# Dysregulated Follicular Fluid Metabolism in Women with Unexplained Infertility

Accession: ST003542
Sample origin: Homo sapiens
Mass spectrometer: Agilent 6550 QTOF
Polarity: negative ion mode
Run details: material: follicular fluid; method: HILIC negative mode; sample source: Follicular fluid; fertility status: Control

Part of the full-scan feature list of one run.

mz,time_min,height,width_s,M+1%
135.9009,2.69,9.3e2,99,-
315.8341,2.69,7.0e2,46,-
150.9470,2.69,6.5e2,62,-
245.0924,2.69,6.1e2,44,-
235.9225,2.69,4.5e2,9,-
208.8384,2.69,3.9e2,8,-
261.8895,2.69,3.7e2,11,-
243.8766,2.69,3.6e2,11,-
129.8676,2.69,2.5e2,10,-
143.8860,2.71,9.2e2,25,-
244.8979,2.71,6.8e2,21,-
261.8118,2.71,6.0e2,14,-
193.8605,2.71,5.0e2,20,-
304.9155,2.71,5.0e2,29,-
150.9785,2.71,4.4e2,10,-
190.8579,2.71,4.4e2,11,-
110.9076,2.71,4.0e2,14,-
210.8394,2.71,3.8e2,11,-
127.0032,2.71,3.8e2,15,-
274.8847,2.75,6.5e2,33,-
311.8820,2.75,5.2e2,21,-
241.8918,2.75,4.8e2,10,-
350.7898,2.75,4.2e2,9,-
264.8444,2.75,4.1e2,16,-
130.0505,2.75,3.9e2,11,-
259.0219,2.75,3.9e2,13,-
176.8223,2.79,8.9e2,14,-
154.9733,2.79,7.8e2,74,-
272.8402,2.79,6.3e2,21,-
355.0053,2.79,5.7e2,11,-
352.7835,2.79,4.8e2,26,-
216.8107,2.79,2.9e2,11,-
136.9156,2.81,9.2e2,54,-
188.8627,2.81,8.4e2,57,-
184.9487,2.81,6.9e2,29,-
194.9425,2.81,5.8e2,12,-
312.8295,2.81,5.7e2,18,-
161.9274,2.81,4.8e2,29,-
312.7777,2.81,3.5e2,9,-
204.9567,2.81,3.3e2,15,-
